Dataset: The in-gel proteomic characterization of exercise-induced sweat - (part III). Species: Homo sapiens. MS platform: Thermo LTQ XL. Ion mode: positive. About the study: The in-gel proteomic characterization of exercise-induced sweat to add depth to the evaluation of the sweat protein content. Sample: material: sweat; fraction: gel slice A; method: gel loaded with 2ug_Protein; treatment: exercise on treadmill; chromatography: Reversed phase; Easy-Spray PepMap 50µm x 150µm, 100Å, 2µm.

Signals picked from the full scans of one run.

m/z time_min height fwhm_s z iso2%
574.846 13.44 8.6e3 380 - -
631.799 13.44 8.5e3 36 - -
1232.731 13.44 7.5e3 71 - -
795.874 13.44 7.5e3 78 - -
522.865 13.44 7.2e3 64 - -
676.847 13.54 2.1e4 145 - -
712.819 13.54 1.5e4 116 - -
974.811 13.54 1.2e4 191 - -
599.871 13.54 9.8e3 176 - -
978.752 13.54 7.4e3 49 - -
628.784 13.54 7.3e3 43 - -
690.828 13.66 2.8e4 116 - -
440.868 13.66 2.0e4 108 - -
454.900 13.66 2.0e4 101 - -
702.864 13.66 1.9e4 146 - -
482.854 13.66 1.7e4 93 - -
848.796 13.66 1.4e4 101 - -
587.852 13.66 1.3e4 79 - -
470.874 13.66 1.1e4 108 - -
571.878 13.66 1.1e4 123 - -
553.854 13.66 1.1e4 71 - -
691.812 13.66 1.0e4 86 - -
612.812 13.66 9.2e3 101 - -
590.865 13.66 8.8e3 58 - -
416.035 13.66 7.1e3 49 - -
364.935 13.66 7.0e3 79 - -
611.854 13.66 7.0e3 78 - -
385.913 13.66 6.1e3 71 - -
566.888 13.79 3.5e4 138 - -
576.843 13.79 3.1e4 116 - -
556.887 13.79 1.0e4 101 - -
687.834 13.79 6.7e3 64 - -
442.906 13.91 2.2e4 154 - -
554.854 13.91 1.8e4 146 - -
594.924 13.91 1.3e4 131 - -
460.918 13.91 1.2e4 161 - -
561.874 13.91 1.1e4 123 - -
588.841 13.91 1.0e4 58 - -
509.874 13.91 8.1e3 58 - -
446.886 14.03 1.0e4 123 - -
550.960 14.03 9.5e3 86 - -
535.848 14.15 1.4e4 93 - -
618.831 14.15 1.0e4 79 - -
772.334 16.82 9.1e3 76 - -
732.800 16.95 9.4e3 67 - -
660.282 17.20 1.2e4 53 - -
571.762 17.33 1.9e4 97 - -
732.298 17.33 8.1e3 75 - -
424.896 17.45 1.8e4 135 - -
448.247 17.45 7.0e3 46 - -
379.729 17.58 1.1e4 67 - -
441.923 17.58 7.4e3 52 - -
371.315 17.70 1.5e4 278 - -
789.254 17.70 1.3e4 148 - -
488.534 17.70 1.1e4 82 - -
933.199 17.82 1.5e4 59 - -
563.763 17.82 1.4e4 95 - -
442.907 17.82 6.4e3 75 - -
553.766 17.94 2.7e4 186 2 -
504.107 17.94 8.5e3 59 - -
651.306 18.06 2.1e4 140 - -
729.461 18.06 1.5e4 89 - -
635.276 18.06 1.1e4 187 - -
674.786 18.06 1.0e4 44 - -
529.308 18.06 1.0e4 111 - -
810.344 18.19 3.9e4 96 1 -
803.244 18.19 3.9e4 140 1 -
581.770 18.19 2.8e4 52 - -
733.421 18.19 1.8e4 148 - -
706.354 18.19 1.2e4 111 - -
560.871 18.19 1.1e4 135 - -
643.350 18.19 9.6e3 45 - -
679.388 18.31 3.5e4 103 - -
580.252 18.31 2.5e4 156 - -
853.368 18.31 1.9e4 110 1 -
982.432 18.31 1.6e4 52 - -
638.332 18.31 1.3e4 119 - -
519.299 18.31 1.1e4 125 - -
670.301 18.31 8.2e3 89 - -
809.262 18.43 3.1e4 102 - -
939.219 18.43 2.3e4 110 - -
682.233 18.43 2.0e4 118 - -
683.241 18.43 1.9e4 133 - -
616.272 18.43 1.9e4 125 - -
903.248 18.43 1.8e4 102 - -
1092.502 18.43 1.7e4 66 - -
604.217 18.43 1.7e4 126 - -
749.794 18.43 1.5e4 73 2 -
454.900 18.43 1.1e4 209 - -
1106.523 18.43 1.1e4 52 - -
907.858 18.56 3.8e4 37 - -
546.754 18.56 3.4e4 88 2 -
545.740 18.56 2.7e4 104 - -
779.402 18.56 1.8e4 173 - -
605.225 18.56 1.8e4 171 - -
695.268 18.56 1.7e4 155 - -
623.782 18.56 1.7e4 44 - -
818.424 18.56 1.6e4 133 - -
381.210 18.56 1.3e4 118 - -
945.236 18.56 1.1e4 89 - -
589.254 18.56 8.7e3 66 - -
795.388 18.68 4.3e4 111 - -
655.281 18.68 3.4e4 141 1 -
689.251 18.68 3.3e4 118 1 -
717.370 18.68 3.1e4 141 - -
539.287 18.68 2.6e4 103 - -
705.223 18.68 2.2e4 95 - -
629.258 18.68 2.0e4 66 - -
599.277 18.68 1.9e4 96 - -
1090.474 18.68 1.7e4 104 - -
575.339 18.68 1.6e4 103 - -
918.850 18.68 1.6e4 44 - -
694.245 18.68 1.5e4 163 - -
386.222 18.68 1.5e4 118 - -
477.279 18.68 1.5e4 133 - -
680.390 18.68 1.3e4 74 - -
498.302 18.68 1.3e4 201 - -
401.287 18.68 1.3e4 194 - -
1791.727 18.68 1.2e4 44 - -
1029.651 18.68 9.7e3 67 - -
571.249 18.68 9.2e3 45 - -
674.289 18.81 3.1e4 133 - -
870.854 18.81 2.3e4 59 - -
556.286 18.81 1.9e4 104 - -
684.403 18.81 1.6e4 148 - -
568.240 18.81 1.3e4 81 - -
520.284 18.81 1.2e4 103 - -
589.354 18.81 8.7e3 143 - -
603.370 18.94 3.3e4 105 - -
653.279 18.94 3.2e4 133 - -
508.250 18.94 1.6e4 150 - -
1109.081 18.94 9.5e3 66 - -
478.263 18.94 9.0e3 103 - -
591.231 18.94 8.9e3 125 - -
1340.666 19.05 3.4e4 21 - -
367.208 19.05 2.6e4 126 - -
512.196 19.05 2.4e4 81 - -
732.399 19.05 2.1e4 142 - -
595.300 19.05 2.0e4 135 - -
368.193 19.05 1.9e4 111 - -
757.318 19.05 1.8e4 157 - -
515.289 19.05 1.8e4 59 - -
749.268 19.05 1.8e4 133 - -
532.257 19.05 1.8e4 66 - -
796.391 19.05 1.7e4 127 - -
623.348 19.05 1.7e4 104 - -
788.425 19.05 1.5e4 141 - -
384.235 19.05 1.4e4 103 - -
933.202 19.05 1.2e4 29 - -
442.907 19.05 8.0e3 74 - -
816.337 19.17 3.7e4 89 1 -
637.329 19.17 3.3e4 119 - -
531.349 19.17 2.0e4 119 - -
518.338 19.17 1.7e4 133 - -
572.350 19.17 1.7e4 89 - -
703.397 19.17 1.6e4 96 - -
1081.568 19.17 1.3e4 74 - -
932.477 19.17 1.3e4 89 - -
747.763 19.17 1.2e4 59 - -
871.386 19.17 1.1e4 51 - -
473.258 19.29 4.1e4 29 - -
700.409 19.29 3.6e4 60 - -
1015.442 19.29 3.5e4 30 - -
668.272 19.29 3.1e4 171 - -
768.276 19.29 2.3e4 155 - -
1232.594 19.29 1.9e4 68 - -
718.373 19.29 1.7e4 142 - -
906.467 19.29 1.5e4 143 - -
695.369 19.29 1.2e4 142 - -
796.226 19.29 9.8e3 148 - -
359.240 19.29 9.4e3 45 - -
757.383 19.41 3.5e4 83 1 -
856.387 19.41 3.3e4 104 - -
882.419 19.41 3.2e4 135 - -
826.357 19.41 2.7e4 97 1 -
775.843 19.41 2.5e4 30 - -
416.261 19.41 2.0e4 76 - -
715.276 19.41 2.0e4 52 - -
627.791 19.41 1.9e4 45 - -
1099.245 19.41 1.8e4 38 - -
1052.220 19.41 1.7e4 76 - -
613.249 19.41 1.7e4 156 - -
692.345 19.41 1.6e4 142 - -
496.286 19.41 1.5e4 69 - -
1150.508 19.41 1.5e4 52 - -
444.259 19.41 8.0e3 37 - -
602.368 19.54 2.3e4 127 - -
616.365 19.54 2.1e4 172 - -
576.260 19.54 1.9e4 69 - -
603.307 19.54 1.6e4 112 - -
489.277 19.54 1.3e4 52 - -
583.740 19.54 1.2e4 38 - -
355.124 19.54 8.1e3 61 - -
673.387 19.67 4.6e4 142 1 -
533.252 19.67 3.9e4 46 - -
1065.498 19.67 2.3e4 46 - -
556.319 19.67 1.9e4 68 - -
555.761 19.67 1.8e4 69 - -
745.420 19.67 1.8e4 119 - -
1170.282 19.67 1.4e4 45 - -
534.723 19.67 1.1e4 76 - -
698.368 19.79 2.1e4 135 - -
746.377 19.79 1.8e4 38 - -
503.236 19.79 1.7e4 30 - -
957.505 19.79 1.5e4 38 - -
508.223 19.79 1.4e4 59 - -
1075.229 19.79 1.1e4 38 - -
354.140 19.79 9.9e3 84 - -
575.758 19.92 2.3e4 60 - -
1099.580 19.92 1.7e4 38 - -
385.255 19.92 9.9e3 91 - -
431.085 19.92 8.4e3 166 - -
504.107 19.92 7.5e3 61 - -
666.788 20.04 3.2e4 46 - -
791.390 20.04 2.1e4 54 - -
838.775 20.04 1.8e4 54 - -
1075.902 20.04 1.6e4 69 - -
980.851 20.04 1.5e4 61 - -
862.453 20.04 1.5e4 38 - -
1016.443 20.04 1.3e4 76 - -
885.799 20.04 1.2e4 69 - -
981.185 20.04 1.1e4 106 3 -
704.381 20.17 3.7e4 135 - -
758.359 20.17 3.2e4 23 - -
639.824 20.17 2.6e4 39 - -
674.356 20.17 1.7e4 31 - -
909.812 20.17 1.5e4 46 - -
610.739 20.17 1.2e4 53 - -
933.828 20.17 1.0e4 54 - -
762.393 20.17 8.9e3 39 - -
422.249 20.30 2.0e4 46 - -
1115.584 20.30 1.6e4 54 - -
675.258 20.43 4.6e4 113 1 -
957.171 20.43 1.8e4 69 - -
1044.547 20.43 1.6e4 98 - -
847.948 20.43 1.2e4 54 - -
1025.539 20.43 8.8e3 69 - -
361.037 20.43 8.7e3 76 - -
503.280 20.43 7.8e3 46 - -
744.059 20.43 7.1e3 69 - -
703.361 20.55 2.7e4 30 - -
815.095 20.55 1.7e4 46 - -
408.139 20.55 1.5e4 46 - -
660.793 20.55 1.2e4 46 - -
767.740 20.55 1.2e4 46 - -
685.783 20.55 1.1e4 38 - -
977.456 20.55 1.1e4 38 1 -
862.788 20.55 9.7e3 38 - -
389.239 20.55 9.3e3 39 - -
544.255 20.55 9.1e3 38 - -
901.972 20.68 2.7e4 89 2 -
973.010 20.68 1.8e4 82 2 -
689.347 20.68 1.8e4 54 - -
801.343 20.68 1.2e4 61 - -
881.439 20.68 8.1e3 39 - -
937.491 20.81 3.1e4 59 2 -
1080.068 20.81 2.0e4 75 - -
1044.045 20.81 1.3e4 76 - -
791.750 20.81 8.9e3 69 - -
883.461 20.81 7.7e3 30 - -
841.926 20.94 1.4e4 51 - -
536.783 20.94 1.1e4 43 - -
877.443 20.94 8.2e3 46 - -
720.045 20.94 8.1e3 67 3 -
866.955 21.06 2.4e4 105 - -
681.348 21.19 4.7e4 44 2 -
759.898 21.19 3.4e4 67 - -
830.935 21.19 3.2e4 74 2 -
688.861 21.19 2.1e4 104 - -
949.395 21.19 2.0e4 28 - -
858.466 21.19 1.6e4 90 - -
938.491 21.19 1.4e4 89 - -
924.457 21.19 1.3e4 51 - -
678.393 21.19 1.3e4 82 - -
814.890 21.19 7.8e3 51 - -
741.388 21.31 4.7e4 29 - -
550.244 21.31 4.5e4 29 - -
514.279 21.31 4.2e4 29 2 -
1359.547 21.31 3.9e4 44 - -
1069.516 21.31 3.4e4 36 - -
1089.528 21.31 3.0e4 29 - -
740.405 21.31 2.7e4 29 - -
466.743 21.31 2.3e4 29 - -
414.723 21.31 2.3e4 29 - -
724.881 21.31 2.1e4 75 2 -
549.740 21.31 2.1e4 44 - -
505.274 21.31 1.9e4 21 - -
545.242 21.31 1.8e4 44 - -
383.229 21.31 1.8e4 36 - -
1083.509 21.31 1.7e4 44 - -
1009.032 21.31 1.5e4 59 - -
956.465 21.31 1.3e4 105 - -
573.298 21.31 1.2e4 29 - -
924.389 21.31 1.1e4 120 - -
572.314 21.31 1.1e4 44 - -
806.406 21.31 1.1e4 105 - -
557.290 21.31 9.3e3 74 - -
579.260 21.42 2.4e4 29 2 -
357.177 21.42 2.4e4 36 - -
357.066 21.42 2.0e4 663 - -
852.919 21.42 1.7e4 59 - -
643.353 21.42 1.7e4 29 - -
539.280 21.42 9.5e3 67 - -
577.256 21.53 4.1e4 37 - -
795.918 21.53 2.6e4 82 2 -
521.281 21.53 2.6e4 61 2 -
827.460 21.53 2.6e4 30 - -
689.329 21.53 2.4e4 162 1 -
1041.557 21.53 2.3e4 38 - -
867.421 21.53 1.6e4 67 - -
520.246 21.53 1.5e4 74 - -
760.902 21.53 1.4e4 90 - -
735.370 21.53 1.2e4 59 - -
582.286 21.53 1.2e4 120 - -
782.381 21.53 1.1e4 59 - -
778.872 21.53 1.1e4 90 - -
1376.716 21.53 9.0e3 30 - -
372.100 21.53 7.9e3 90 - -
1167.496 21.67 3.1e4 30 1 -
1443.642 21.67 2.1e4 46 1 -
653.343 21.67 1.9e4 67 2 -
711.345 21.67 1.7e4 166 - -
740.109 21.67 1.3e4 75 - -
618.322 21.67 1.1e4 45 - -
658.843 21.67 9.6e3 46 - -
724.381 21.80 2.5e4 67 - -
577.318 21.80 2.4e4 53 - -
786.351 21.80 1.7e4 38 - -
582.303 21.80 1.6e4 39 - -
878.054 21.80 1.5e4 75 - -
718.319 21.80 1.4e4 44 - -
743.853 21.80 1.3e4 46 - -
999.444 21.92 4.1e4 111 1 -
689.343 21.92 2.3e4 61 - -
886.439 21.92 2.3e4 61 - -
1256.621 21.92 1.3e4 61 - -
772.438 21.92 1.1e4 38 - -
1327.661 21.92 9.2e3 38 - -
361.025 21.92 8.2e3 61 - -
700.326 22.05 1.0e4 90 - -
500.225 22.18 1.6e4 83 - -
1092.569 22.31 1.8e4 68 1 -
1073.557 22.31 1.8e4 30 - -
708.973 22.31 1.3e4 45 - -
594.980 22.31 1.3e4 44 - -
1185.586 22.31 1.1e4 53 - -
592.969 22.43 3.8e4 30 - -
754.040 22.43 3.3e4 22 3 -
1021.531 22.43 2.6e4 66 1 -
356.068 22.43 2.5e4 805 - -
511.942 22.43 1.7e4 72 - -
616.962 22.43 1.4e4 60 - -
1234.641 22.43 1.3e4 45 1 -
468.992 22.43 1.1e4 38 - -
1305.679 22.43 1.0e4 61 - -
500.972 22.43 9.9e3 30 - -
373.097 22.43 6.5e3 53 - -
1127.569 22.55 4.1e4 23 - -
502.969 22.55 3.6e4 219 - -
1051.555 22.55 2.7e4 37 - -
950.493 22.55 2.4e4 96 1 -
791.128 22.55 2.2e4 96 - -
508.986 22.55 2.2e4 73 - -
526.281 22.55 2.1e4 43 - -
813.110 22.55 1.9e4 89 - -
1163.604 22.55 1.8e4 75 1 -
461.030 22.55 1.6e4 45 - -
1043.510 22.55 1.5e4 75 - -
480.988 22.55 8.1e3 60 - -
508.275 22.68 4.5e4 150 - -
473.089 22.68 2.8e4 143 - -
588.114 22.68 1.7e4 90 - -
518.941 22.68 1.1e4 51 - -
415.036 22.81 2.5e4 616 - -
465.233 22.81 1.6e4 44 - -
502.260 22.92 4.5e4 58 - -
602.740 22.92 4.0e4 36 - -
663.417 22.92 3.2e4 21 - -
531.032 22.92 3.0e4 42 - -
879.088 22.92 2.0e4 58 - -
439.049 22.92 1.6e4 80 - -
1206.475 22.92 1.6e4 28 - -
360.028 22.92 1.3e4 209 - -
907.060 23.04 4.0e4 65 1 -
1169.122 23.04 3.0e4 35 - -
879.456 23.04 3.0e4 107 - -
373.037 23.04 2.1e4 126 - -
742.238 23.04 2.1e4 51 - -
1129.026 23.04 2.0e4 88 - -
874.131 23.04 1.7e4 43 - -
443.011 23.04 1.5e4 72 - -
566.131 23.04 1.3e4 88 - -
495.951 23.04 1.2e4 88 - -
502.994 23.04 1.2e4 58 - -
461.001 23.15 4.6e4 174 - -
513.313 23.15 3.4e4 43 - -
808.421 23.15 3.3e4 72 - -
882.137 23.15 2.8e4 70 - -
472.982 23.15 2.5e4 138 - -
604.091 23.15 2.3e4 88 - -
